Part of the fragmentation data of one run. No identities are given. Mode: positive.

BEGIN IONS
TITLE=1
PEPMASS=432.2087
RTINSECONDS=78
430.1709 3
397.1724 4
361.1453 2
330.0407 2
307.1015 4
275.1125 3
274.1625 3
268.0870 2
255.1318 2
254.1303 14
253.1285 100
236.1214 2
235.1180 9
207.1222 14
183.1051 2
170.0842 2
163.0607 2
152.0693 5
133.0837 8
131.0681 5
127.0376 3
121.0802 3
103.0369 7
89.0574 4
END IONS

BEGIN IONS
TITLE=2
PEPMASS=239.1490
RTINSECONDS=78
239.1516 59
235.0675 5
230.0911 5
221.0638 10
219.0193 4
218.1318 5
195.1343 5
194.0276 5
192.1127 4
192.0932 5
189.1524 4
177.1397 6
177.1090 4
167.0954 6
166.0878 10
154.0465 4
151.0956 15
136.0691 5
135.0769 5
134.0845 11
133.0831 100
131.0653 4
129.1035 6
107.0658 6
105.0310 7
89.0556 64
87.0407 9
85.0171 4
END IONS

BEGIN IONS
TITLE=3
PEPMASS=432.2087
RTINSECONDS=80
432.2053 23
254.1322 6
253.1287 100
235.1166 6
207.1220 12
147.0624 3
133.0840 11
131.0679 3
121.0827 3
103.0364 5
89.0560 4
87.0403 2
85.0246 2
END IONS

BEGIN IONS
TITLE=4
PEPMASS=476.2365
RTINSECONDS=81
476.2369 42
474.1832 6
473.2393 2
345.1315 12
327.1185 3
319.1333 9
299.1655 5
298.1602 13
297.1578 100
279.1397 6
269.1670 2
265.1512 2
251.1521 5
235.1179 2
221.1384 3
207.1210 3
191.0908 5
183.0762 2
177.1105 19
177.0561 4
175.0922 5
163.0960 5
133.0825 11
131.0677 10
103.0362 9
89.0561 12
87.0399 3
83.0463 3
END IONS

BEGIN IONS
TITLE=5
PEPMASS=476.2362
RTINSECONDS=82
476.2347 25
319.1405 6
299.1566 2
298.1562 12
297.1559 100
279.1445 4
269.1609 3
251.1468 3
191.0883 5
177.1137 4
175.0953 3
147.0628 3
133.0817 3
131.0644 2
127.0349 2
103.0358 9
89.0554 4
END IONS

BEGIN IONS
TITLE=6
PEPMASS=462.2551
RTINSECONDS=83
462.2545 20
284.1792 12
283.1760 100
195.1230 3
177.1097 5
133.0834 7
89.0563 9
END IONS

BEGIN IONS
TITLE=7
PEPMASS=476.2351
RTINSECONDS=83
476.2347 29
474.2266 3
353.1472 2
319.1358 5
299.1644 3
298.1585 14
297.1548 100
279.1443 5
269.1605 3
251.1488 5
235.1159 2
209.0984 3
192.0977 2
177.1156 5
175.0982 2
163.0934 3
133.0809 9
131.0677 3
103.0360 6
89.0565 4
END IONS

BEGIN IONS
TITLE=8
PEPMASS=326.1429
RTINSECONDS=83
309.1151 22
308.1140 100
308.0655 5
291.1193 5
290.0986 15
266.1005 10
249.0603 14
248.0852 7
237.1024 11
236.0918 78
229.0446 6
206.0774 12
177.0554 9
173.0616 8
163.0490 14
162.0528 11
154.0487 7
149.0814 5
149.0597 6
147.0430 9
145.0467 13
127.0448 8
126.0508 5
121.0311 5
105.0177 7
103.0359 6
96.0403 9
85.0253 5
END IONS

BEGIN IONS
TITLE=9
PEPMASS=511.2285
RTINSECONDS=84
511.2307 100
509.1809 5
508.2196 6
496.1791 3
495.2610 3
450.1421 2
363.1688 4
346.0965 2
308.6877 3
259.0768 2
251.1009 2
246.0879 7
219.0617 2
217.1047 3
217.0470 4
209.0918 2
205.0845 2
202.0879 7
181.0673 2
177.0554 9
161.0775 3
160.0731 14
153.1229 3
147.0670 3
147.0328 3
142.0511 3
127.0375 5
98.0622 3
END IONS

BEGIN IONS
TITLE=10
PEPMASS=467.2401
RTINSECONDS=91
467.2397 100
465.2224 2
345.1834 1
337.0557 1
325.0992 1
313.1154 1
305.1184 1
283.1293 1
245.1145 1
227.0886 1
220.0914 2
218.0810 1
217.0553 1
215.1342 1
205.1324 1
202.0821 1
200.1098 1
195.0764 1
178.0838 4
177.0536 1
163.0388 3
161.0773 1
160.0735 12
159.0942 1
148.0724 1
145.0488 1
143.0516 1
91.0505 1
END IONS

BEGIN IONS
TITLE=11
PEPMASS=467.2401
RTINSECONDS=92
467.2404 100
465.2210 1
422.1665 1
405.1826 1
404.1662 1
386.1601 1
322.1312 1
227.0924 1
220.0952 2
205.1323 1
202.0847 1
200.0659 1
187.0585 1
178.0835 2
176.0678 1
163.0377 1
161.0776 1
160.0740 11
151.1143 1
134.0587 1
127.0363 1
109.0240 1
99.0424 1
83.0455 2
END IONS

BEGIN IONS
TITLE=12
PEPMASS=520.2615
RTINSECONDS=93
520.2620 50
363.1634 7
343.1886 4
342.1846 22
341.1810 100
323.1755 3
295.1795 3
253.1266 4
235.1176 5
177.1130 3
177.0544 4
175.0936 4
163.0946 2
147.0639 4
147.0406 3
133.0818 16
131.0688 3
105.0340 2
103.0351 13
89.0549 10
87.0406 2
END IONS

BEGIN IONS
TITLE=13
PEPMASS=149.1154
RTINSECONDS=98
149.1119 24
135.0450 28
131.1048 93
131.0817 24
120.0796 28
117.0861 54
117.0296 100
97.0616 30
89.0562 15
89.0348 65
END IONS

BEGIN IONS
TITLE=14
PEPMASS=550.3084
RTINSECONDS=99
550.3074 53
393.2054 3
373.2321 3
372.2316 23
371.2287 100
327.1974 3
283.1756 6
177.1111 10
177.0582 4
133.0834 15
89.0558 19
END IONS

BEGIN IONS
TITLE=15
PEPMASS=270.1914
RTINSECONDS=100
255.1765 3
254.1718 26
253.1631 100
235.1332 4
228.1259 3
209.1169 3
202.1068 5
180.0697 3
179.1061 3
178.1100 4
177.1108 6
177.0056 4
173.8884 5
171.1222 13
147.1001 25
136.1153 3
136.0560 4
133.0824 15
129.0217 5
124.1178 4
123.1140 9
123.0241 3
104.0742 3
103.0702 29
90.0585 3
89.0562 13
86.0924 4
84.0784 4
END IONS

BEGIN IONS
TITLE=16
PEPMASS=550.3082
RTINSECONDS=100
550.3087 60
548.2589 3
373.2389 3
372.2321 19
371.2295 100
327.2024 2
283.1762 6
178.1158 2
177.1106 7
133.0842 14
89.0549 9
END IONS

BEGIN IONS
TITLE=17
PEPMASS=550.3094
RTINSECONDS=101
550.3079 56
385.2132 3
373.2360 2
372.2333 22
371.2295 100
327.2087 3
283.1736 3
177.1108 7
133.0831 13
89.0556 9
END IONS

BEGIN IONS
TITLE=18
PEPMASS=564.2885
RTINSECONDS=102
564.2864 73
562.2396 9
561.2554 2
511.2417 3
407.1868 6
387.2146 6
386.2108 21
385.2073 100
367.1922 3
325.1093 3
297.1562 8
291.0404 5
265.1665 2
245.0350 4
245.0039 2
215.1269 3
178.0558 3
177.1113 8
177.0560 24
175.0945 6
150.0897 3
147.0636 3
145.0248 5
133.0814 5
131.0643 4
103.0355 15
89.0559 11
87.0418 5
END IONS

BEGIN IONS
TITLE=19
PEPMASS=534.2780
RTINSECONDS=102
534.2767 100
377.1776 10
372.2321 10
371.2298 36
356.2029 29
355.1964 93
341.1008 7
339.1878 7
338.1868 7
337.1862 27
323.0971 5
291.0343 11
249.1283 5
226.1262 5
221.1296 6
215.1257 5
205.1066 8
177.1090 6
177.0593 23
161.0804 22
133.0810 13
118.0553 7
117.0506 20
100.0424 6
99.0406 53
99.0038 7
89.0567 7
85.0235 6
END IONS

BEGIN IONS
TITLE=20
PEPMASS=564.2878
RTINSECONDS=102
564.2884 92
562.2420 5
407.1906 8
386.2116 25
385.2087 100
339.1875 3
323.1712 3
297.1631 5
293.0863 4
292.0362 4
291.0359 13
245.0428 4
245.0267 4
235.1225 11
215.1389 3
207.0634 4
191.0928 3
178.0637 4
177.1164 6
177.0521 54
175.0993 4
147.0634 10
145.0295 8
134.0555 3
133.0842 14
103.0348 13
89.0551 5
87.0394 6
END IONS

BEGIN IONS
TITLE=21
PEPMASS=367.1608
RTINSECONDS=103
263.1131 18
247.0937 5
246.1096 6
245.1032 100
227.0945 11
208.1017 4
207.0564 4
189.1496 4
187.1245 7
187.0575 8
185.1304 4
182.0483 5
178.0604 7
177.0542 21
173.0792 5
171.1397 5
169.1197 12
153.1300 4
147.1064 5
145.0471 77
127.0366 45
119.0678 23
109.0235 8
101.0557 13
101.0415 4
97.0245 9
85.0237 14
83.0451 15
END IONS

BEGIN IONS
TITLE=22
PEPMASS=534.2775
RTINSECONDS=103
534.2754 97
532.2111 13
531.2123 15
377.1862 13
371.2246 31
355.1942 100
338.1864 23
337.1829 40
326.1206 12
311.1060 18
293.0921 15
291.0397 15
291.0203 14
245.0258 32
216.1265 13
216.0687 13
215.1225 17
207.0656 18
205.0632 13
177.0542 39
163.0398 12
147.0394 12
131.0989 12
117.0518 15
100.0446 20
99.0429 62
99.0049 14
83.0453 13
END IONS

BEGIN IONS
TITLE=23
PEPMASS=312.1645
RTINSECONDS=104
277.1243 18
273.1217 6
249.1311 21
240.0566 6
235.1540 9
220.9997 6
220.1368 8
219.1226 16
209.1000 8
195.1161 5
191.0909 45
190.1209 7
176.0518 6
165.0734 7
163.1076 8
147.0639 7
137.0573 6
123.0707 6
121.0971 6
113.0562 13
105.0293 11
105.0159 6
104.0416 7
103.0349 100
93.0677 8
91.0493 34
87.0415 7
81.0644 5
END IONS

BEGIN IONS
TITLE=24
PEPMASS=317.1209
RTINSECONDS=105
317.1225 100
313.1396 4
301.1204 4
283.0803 4
269.1364 4
261.1165 3
259.1149 6
234.1561 3
234.0702 3
219.1087 3
209.0542 3
198.1256 3
197.0584 3
188.0854 4
187.0622 3
161.1199 3
155.0674 3
154.0849 13
137.1230 3
137.0969 3
134.0202 3
129.0119 3
126.9800 5
119.0813 3
113.0947 4
109.0577 3
105.0298 10
104.9985 3
END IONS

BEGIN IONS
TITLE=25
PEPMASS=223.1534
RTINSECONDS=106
223.1537 100
207.0622 27
206.1324 21
205.1252 29
205.0655 17
186.0640 25
170.0573 18
167.0683 56
164.0886 15
163.1115 30
160.0882 18
159.1147 38
157.0983 17
151.0718 35
149.1141 14
149.0585 86
133.0809 33
121.0572 16
120.0923 17
117.0860 52
113.0934 16
111.0806 16
109.0959 15
105.0661 15
101.0568 21
91.0532 16
89.0557 33
81.0667 15
END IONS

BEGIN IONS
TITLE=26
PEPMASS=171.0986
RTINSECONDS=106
171.0995 100
165.0866 10
157.0899 6
155.0675 10
153.1285 7
143.1016 8
141.0520 6
125.1004 9
116.0308 6
81.0736 9
END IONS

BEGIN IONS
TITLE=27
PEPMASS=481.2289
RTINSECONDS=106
481.2224 14
479.2138 10
478.2133 6
463.2248 6
329.1622 34
327.1446 12
323.0700 6
313.1476 7
312.1518 16
311.1515 100
307.1054 12
301.1653 6
293.1382 15
263.0557 18
217.0512 6
185.1171 10
175.0665 6
168.1096 8
167.1045 38
160.0733 8
155.0677 6
149.0956 76
145.0485 6
137.0954 6
127.0378 9
121.0980 7
99.0404 9
97.0234 6
END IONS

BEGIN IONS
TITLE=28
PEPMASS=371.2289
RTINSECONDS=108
371.2296 100
369.1937 3
369.1562 3
327.2021 8
309.1841 3
283.1720 6
266.0858 2
265.1621 7
245.0660 2
237.1345 2
221.1329 8
207.1303 3
207.0650 3
205.0892 3
194.0636 2
189.1267 5
177.1112 30
177.0513 5
175.0385 4
159.0814 3
145.0959 3
134.0878 5
133.0839 88
123.1139 2
107.0642 3
90.0601 4
89.0557 68
87.0400 4
END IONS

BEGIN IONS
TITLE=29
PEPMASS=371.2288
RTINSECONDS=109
371.2304 100
369.1920 16
369.1289 10
368.1925 8
351.1112 13
333.1638 8
333.0063 5
327.2044 12
283.1867 5
265.1709 7
241.1578 5
239.1550 6
221.1360 12
211.1293 5
208.1387 6
207.1320 12
207.0691 9
189.1206 7
177.1107 52
177.0515 22
175.0977 5
166.0712 5
149.0532 6
135.0655 4
133.0830 67
107.0671 6
89.0555 75
87.0398 7
END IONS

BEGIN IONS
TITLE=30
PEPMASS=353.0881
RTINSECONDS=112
351.2202 13
315.1317 13
306.0678 14
305.0726 44
294.0728 15
293.0672 39
250.0617 20
249.0580 93
245.0455 26
231.0504 50
229.0962 17
217.0507 100
202.0263 17
191.0753 17
191.0335 30
190.0319 13
177.1271 17
177.0527 26
153.1256 13
148.0676 13
146.0342 13
145.0469 16
141.0880 15
134.1033 16
133.0993 13
133.0830 17
129.0673 14
127.0355 16
END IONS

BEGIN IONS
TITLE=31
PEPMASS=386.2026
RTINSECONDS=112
386.1970 24
371.2389 13
371.2060 8
370.1834 10
369.1742 21
367.1264 7
326.1904 6
324.1743 13
323.1686 100
305.1584 19
293.1597 9
249.1341 16
238.0547 10
223.1353 11
207.0658 6
205.1092 17
177.0535 36
161.0793 16
158.0709 6
149.0617 8
147.0995 6
137.0579 6
133.0802 6
127.0387 7
117.0583 6
103.0708 8
103.0356 8
99.0392 37
END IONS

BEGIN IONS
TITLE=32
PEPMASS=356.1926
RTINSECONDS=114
341.2196 6
341.1967 6
339.1690 14
337.1902 7
321.1569 46
293.1580 31
264.1458 7
263.1516 29
239.1511 6
236.1244 7
235.1180 94
219.1283 8
218.0521 6
209.0982 10
208.1281 6
207.1206 20
197.1193 9
192.0907 7
191.0899 17
187.0736 6
163.0954 7
147.0627 23
133.0833 16
131.0677 9
121.0790 5
104.0422 6
103.0356 100
89.0558 22
END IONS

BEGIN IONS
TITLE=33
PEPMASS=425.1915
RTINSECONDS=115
425.1911 100
423.2186 9
423.1542 4
417.1085 3
407.1891 3
365.1751 4
363.1888 13
345.1449 4
288.2285 3
285.1688 3
281.1473 9
263.1399 4
243.0775 3
194.1218 3
189.1001 3
177.0532 7
177.0154 3
176.0704 7
164.0577 3
163.1034 3
160.0737 3
160.0433 3
159.0899 5
147.0931 4
123.1254 3
103.0329 5
92.0396 3
84.0147 3
END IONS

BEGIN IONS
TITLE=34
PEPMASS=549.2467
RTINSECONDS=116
549.2427 100
547.2309 43
533.1356 10
435.2317 9
354.1378 11
352.2093 11
323.0974 15
320.1241 15
295.1490 10
287.0746 19
259.1157 12
259.0584 9
247.1554 12
243.1516 9
243.0716 12
229.0988 9
207.0625 20
191.1133 14
178.0897 10
177.0531 14
175.0446 10
174.0544 10
165.0578 11
160.0737 53
134.0546 11
133.0683 9
127.0368 12
95.0466 10
END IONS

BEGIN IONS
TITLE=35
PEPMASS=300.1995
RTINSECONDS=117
300.1978 100
263.1782 4
241.1441 3
238.0928 3
232.0490 3
216.1207 7
208.0149 4
202.1066 25
195.0512 4
193.1359 60
185.1711 3
181.0898 3
180.1150 3
171.0338 3
159.0563 7
147.0784 3
145.0491 4
133.0338 3
124.1010 5
123.1128 26
115.0345 7
109.0970 3
103.0934 4
102.0886 25
100.0443 5
86.0266 3
81.0633 3
79.0526 3
END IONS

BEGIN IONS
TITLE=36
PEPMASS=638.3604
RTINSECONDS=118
638.3652 100
636.5126 10
636.3099 28
635.3380 8
605.2663 7
597.2587 10
479.1840 8
461.2731 9
460.2879 32
459.2827 100
459.2341 8
389.1426 10
385.1585 8
372.2310 11
371.2313 20
353.1392 8
335.1421 8
273.1120 8
252.0751 9
226.2098 8
221.1414 9
212.0384 9
206.0813 8
177.1105 23
177.0490 11
133.0846 32
89.0543 25
87.0391 11
END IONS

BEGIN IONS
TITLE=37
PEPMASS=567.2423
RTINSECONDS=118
567.2413 100
565.2717 23
565.2227 14
564.2685 40
563.2706 6
525.2240 5
482.2047 22
481.2046 91
481.1584 6
439.1790 14
409.1644 7
337.0599 6
325.1125 6
304.1313 6
302.1196 13
289.0907 6
284.1142 7
277.1347 7
260.1203 8
259.1189 42
209.1569 5
202.0956 9
193.1553 6
177.0499 7
161.0827 7
147.0318 7
121.0611 8
85.0241 6
END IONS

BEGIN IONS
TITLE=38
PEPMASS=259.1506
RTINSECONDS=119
259.1491 100
251.1000 8
244.9939 8
240.1177 8
237.0210 8
219.0876 7
218.0521 4
212.1570 7
202.9944 6
201.0730 9
189.0364 7
179.0378 10
177.0025 5
170.9653 8
151.0376 9
149.0635 9
149.0379 6
109.1032 9
98.9725 9
98.0993 6
END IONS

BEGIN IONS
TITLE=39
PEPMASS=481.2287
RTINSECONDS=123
481.2254 7
479.2354 13
463.2052 7
337.0826 5
332.1336 6
329.1643 10
323.1093 5
312.1525 40
311.1487 100
293.1394 12
275.1322 8
197.1148 6
185.9655 5
168.1071 6
167.1063 70
159.1194 5
153.1242 5
149.0959 47
145.0466 10
137.0974 8
135.1174 8
127.0351 8
121.0993 63
121.0591 7
119.0813 9
107.0823 5
97.0234 7
93.0654 21
END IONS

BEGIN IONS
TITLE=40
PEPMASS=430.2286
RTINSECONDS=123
430.2302 36
428.2108 14
415.2531 28
413.2022 32
395.1290 11
384.1332 17
367.2012 100
359.1461 24
352.1156 11
349.1880 38
337.1881 14
303.1259 14
293.1517 12
251.1837 18
251.1600 11
249.1383 23
214.1195 14
203.0544 21
202.0980 11
189.0887 14
183.1014 14
161.0798 24
159.0212 16
146.0602 12
145.0299 11
117.0552 20
106.0723 12
99.0431 23
END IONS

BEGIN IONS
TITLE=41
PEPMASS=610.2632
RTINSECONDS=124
608.2677 23
602.1921 13
593.2471 33
592.2587 39
591.2868 12
556.2759 13
447.1872 11
353.1480 15
308.0893 100
305.2106 13
303.1115 14
292.1598 15
291.1599 11
285.1613 14
284.1256 12
277.1280 18
209.0983 11
199.0589 13
193.1180 32
179.0439 36
177.0503 21
170.0222 12
162.0244 12
145.0562 14
121.0996 16
100.0428 11
97.0622 20
95.0502 11
END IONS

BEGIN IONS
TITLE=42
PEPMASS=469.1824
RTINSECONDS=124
467.2513 23
467.1852 7
465.2296 5
452.1742 8
451.1740 14
449.1675 5
434.1659 6
433.1689 16
407.1777 10
326.1550 6
325.1394 36
308.1482 6
307.1291 100
293.1246 6
287.1220 5
273.1334 5
259.0951 7
225.1487 7
209.1549 5
207.1386 11
192.0876 8
191.0806 40
173.0691 6
167.1025 7
145.0654 6
145.0461 6
127.0373 8
125.0882 6
END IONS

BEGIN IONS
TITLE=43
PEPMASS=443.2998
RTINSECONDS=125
443.3010 100
441.7870 20
441.1988 49
429.2373 18
427.1475 8
401.1846 9
399.0952 8
395.8537 12
391.2587 9
273.1389 9
265.1304 8
263.1610 8
241.0811 13
219.1377 8
197.1143 16
195.1026 12
193.0534 16
192.0559 8
175.1182 17
169.0986 11
167.1041 10
152.0678 14
147.0849 11
145.0464 22
127.0379 8
113.0684 19
110.0200 26
81.0270 13
END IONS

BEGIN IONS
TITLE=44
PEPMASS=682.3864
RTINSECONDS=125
682.3834 100
680.3388 44
679.3634 6
679.2841 3
663.2617 4
663.1581 9
641.2973 10
599.2844 4
512.1269 4
505.3107 6
504.3061 24
503.3096 62
466.2504 3
416.2538 7
415.2565 32
355.0997 4
338.1414 3
337.1413 14
319.1298 7
301.1216 5
249.1124 3
221.1403 4
189.0902 3
177.1101 5
133.0834 23
127.0277 3
90.0600 3
89.0552 16
END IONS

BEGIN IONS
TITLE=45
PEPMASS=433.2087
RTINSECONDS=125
433.2097 30
431.2235 23
416.2436 13
399.1143 14
312.1528 19
311.1519 100
293.1431 13
276.1194 13
251.1617 14
204.0583 18
185.1159 22
185.0792 54
167.1061 44
159.0922 16
154.0596 17
151.1098 21
150.0951 24
149.0933 54
147.1156 21
145.0467 27
133.0816 13
131.0819 21
131.0498 16
127.0366 19
125.0581 18
122.0998 13
121.0975 86
119.0840 32
END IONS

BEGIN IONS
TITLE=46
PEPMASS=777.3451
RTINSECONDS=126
777.3469 100
774.3323 2
616.2994 4
615.2911 12
454.2015 2
390.1712 8
366.1700 3
328.0936 2
295.1053 2
257.1274 2
249.1121 7
231.1011 5
231.0712 2
215.1069 3
207.1017 4
205.1329 5
203.0976 2
202.0901 2
198.0932 3
190.0535 2
177.0549 2
163.0876 2
160.0733 11
159.0282 2
151.0321 2
146.0618 3
145.0481 3
135.0763 2
END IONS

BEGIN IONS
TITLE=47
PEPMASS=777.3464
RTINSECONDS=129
777.3491 100
763.2969 11
616.2969 13
495.0500 11
463.1887 11
459.1942 21
456.1651 11
440.1073 11
433.1304 12
425.1468 13
421.2196 14
415.1887 14
357.1348 10
317.0649 12
302.0441 12
241.1420 16
239.1386 11
237.0270 12
231.1051 10
213.1009 11
213.0353 11
207.0994 14
207.0652 14
205.0850 14
204.0673 16
175.0615 11
163.0739 19
160.0680 11
END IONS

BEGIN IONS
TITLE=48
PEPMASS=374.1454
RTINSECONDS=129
371.2121 10
339.1061 14
328.1191 9
321.0993 10
283.1727 13
266.0825 10
263.1431 8
249.0618 30
248.0783 13
243.1096 14
242.1148 11
237.0732 9
232.0491 16
231.0520 67
213.0347 12
195.0668 9
177.0382 22
159.0203 11
145.0459 59
139.0351 10
127.0370 72
108.0418 8
105.0134 36
99.0394 9
97.0236 9
91.0498 100
87.0047 18
85.0243 30
END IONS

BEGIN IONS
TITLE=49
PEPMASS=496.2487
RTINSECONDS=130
496.2484 100
493.2588 6
493.2132 8
460.2375 7
451.1983 6
438.2377 12
437.2393 54
312.1511 17
311.1498 94
293.1359 15
290.0515 10
289.0526 60
283.1559 6
247.1339 7
168.1093 10
167.1061 34
150.0908 13
149.0933 41
145.0470 7
131.0823 8
131.0678 9
127.0359 18
122.0997 9
121.0983 66
107.0828 9
97.0250 6
93.0660 23
85.0244 12
END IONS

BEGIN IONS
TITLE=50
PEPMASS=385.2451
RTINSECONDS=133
385.2467 100
369.2072 14
358.0169 16
343.1495 12
342.1419 29
315.1314 13
306.2025 19
265.1711 13
245.0422 32
244.1594 13
235.1576 16
226.1507 19
223.1366 13
207.1386 14
191.1412 18
177.1115 81
177.0553 16
153.0874 16
147.0975 58
145.0516 11
137.0927 17
133.0853 91
121.0659 20
105.9302 12
103.0717 71
97.0576 12
89.0558 45
85.0225 19
END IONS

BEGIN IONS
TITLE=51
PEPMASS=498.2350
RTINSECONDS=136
498.2374 100
496.2939 3
496.2154 4
496.1854 5
495.2828 7
495.1895 4
481.2253 3
480.2265 16
462.2049 4
462.1649 3
336.1813 3
321.1774 3
189.1426 3
170.0797 27
165.0924 3
163.0569 4
153.0708 5
152.0684 35
149.0918 4
134.0583 6
133.0823 6
127.0388 3
124.0720 4
123.0625 2
121.0987 6
106.0623 4
93.0635 2
89.0575 4
END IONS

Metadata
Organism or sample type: Citrus sinensis
Acquired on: maXis 4G
Material: leaf
Extract: ethanol (100%)
Study: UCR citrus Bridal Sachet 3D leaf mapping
